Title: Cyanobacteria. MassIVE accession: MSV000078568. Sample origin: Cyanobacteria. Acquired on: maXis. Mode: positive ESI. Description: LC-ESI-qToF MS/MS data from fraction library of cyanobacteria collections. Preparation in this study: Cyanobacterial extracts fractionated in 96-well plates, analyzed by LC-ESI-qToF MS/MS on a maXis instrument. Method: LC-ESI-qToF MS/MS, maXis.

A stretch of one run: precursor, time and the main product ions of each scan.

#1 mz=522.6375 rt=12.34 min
strong: 152.035; 158.963; 165.015; 184.887; 189.087; 226.947; 270.316; 352.245; 354.969; 431.098; 455.279; 455.316; 480.518; 485.282; 485.783; 519.314; 519.825; 520.582.

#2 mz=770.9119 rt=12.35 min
strong: 158.964; 226.950; 362.922; 430.911; 498.905; 566.886. weak: 227.948; 277.098; 411.907; 431.917; 469.917; 498.969; 499.904; 567.900; 634.875; 701.387; 702.877; 767.794.

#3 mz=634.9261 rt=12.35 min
strong: 158.964; 226.951; 362.927; 430.916; 569.313. weak: 145.164; 256.257; 265.962; 276.155; 363.922; 498.905; 499.895; 538.296; 566.894; 567.887; 570.318; 596.500; 632.629.

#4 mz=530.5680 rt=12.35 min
strong: 158.965; 226.949; 362.931; 527.280. weak: 221.139; 254.300; 296.338; 325.061; 341.013; 393.007; 395.140; 430.917; 439.229; 455.312; 464.881; 508.302; 527.570; 528.552.

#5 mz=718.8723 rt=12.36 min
strong: 107.106; 158.964; 193.056; 226.952; 243.939; 250.197; 265.962; 325.062; 362.939; 367.376; 379.911; 472.956; 485.790; 583.870; 650.521; 715.421; 716.592; 716.806.

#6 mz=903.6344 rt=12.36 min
strong: 158.963; 226.952; 362.927; 430.915; 634.877; 770.854. weak: 114.904; 245.102; 265.958; 291.225; 426.812; 438.287; 566.883; 567.887; 600.877; 702.863; 703.860; 838.827.

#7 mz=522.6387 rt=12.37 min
strong: 158.964; 184.889; 254.278; 270.317; 282.324; 289.872; 320.862; 329.656; 330.847; 363.937; 384.919; 388.868; 455.314; 481.518; 488.335; 514.996; 520.433; 520.568.

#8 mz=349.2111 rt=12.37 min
strong: 108.080; 252.162; 280.901; 311.131; 312.037; 347.130; 347.166; 347.216; 347.292.

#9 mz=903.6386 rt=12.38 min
strong: 226.951; 362.925. weak: 129.983; 158.962; 227.960; 283.268; 287.104; 292.977; 354.894; 405.126; 430.912; 431.904; 498.898; 566.889; 634.870; 702.870; 770.852; 771.867.

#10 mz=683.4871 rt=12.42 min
strong: 122.094; 123.094; 126.063; 158.963; 176.975; 189.086; 197.974; 226.949; 242.922; 299.062; 347.131; 401.926; 430.912; 496.264; 522.595; 523.936; 613.343; 681.450.

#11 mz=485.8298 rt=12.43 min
strong: 108.080; 158.966; 242.941; 257.129; 261.124; 281.932; 291.224; 303.109; 327.224; 349.047; 353.238; 419.328; 420.886; 443.306; 482.521; 483.266; 483.323; 484.255.

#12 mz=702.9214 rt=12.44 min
strong: 158.962; 226.950; 362.923; 430.909; 566.886. weak: 90.982; 174.933; 228.951; 294.937; 350.695; 431.918; 498.900; 499.912; 510.868; 567.006; 567.887; 634.864; 701.385.

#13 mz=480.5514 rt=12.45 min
strong: 128.153; 158.152; 158.962; 181.022; 217.103; 226.956; 256.260; 259.114; 270.305; 332.180; 334.924; 345.804; 395.398; 439.338; 441.296; 442.294; 477.767; 478.244.

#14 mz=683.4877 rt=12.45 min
strong: 226.952; 265.954; 496.272; 551.857; 566.886; 613.337; 614.337; 617.867; 652.334; 666.441; 681.383. weak: 158.962; 209.040; 261.100; 311.289; 430.914; 569.302; 616.564.

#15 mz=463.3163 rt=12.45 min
strong: 158.963; 200.952; 226.949; 329.690; 362.920; 393.203; 393.244; 461.172; 461.284. weak: 225.963; 228.952; 242.283; 286.310; 295.750; 326.133; 395.101; 419.304; 448.330.

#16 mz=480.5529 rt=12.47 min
strong: 119.086; 177.113; 228.239; 256.259; 257.264; 259.049; 289.195; 329.129; 411.228; 441.291. weak: 127.144; 226.957; 256.296; 285.300; 298.349; 360.853; 427.186; 478.269.

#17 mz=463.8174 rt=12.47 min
strong: 90.977; 126.029; 136.017; 158.962; 226.950; 227.167; 265.958; 292.916; 293.161; 362.922; 363.933; 393.215; 416.154; 419.314; 433.248; 461.281; 461.758; 462.262.

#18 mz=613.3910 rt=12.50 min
strong: 108.080; 123.091; 136.111; 136.145; 137.107; 187.006; 199.131; 221.078; 226.953; 249.921; 266.994; 343.005; 362.921; 413.026; 469.337; 482.533; 521.600; 611.342.

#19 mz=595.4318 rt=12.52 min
strong: 595.434. weak: 137.124; 155.080; 158.978; 171.033; 174.117; 226.973; 296.330; 326.922; 363.980; 392.971; 430.957; 431.967; 460.300; 525.331; 526.331; 547.314; 553.489.
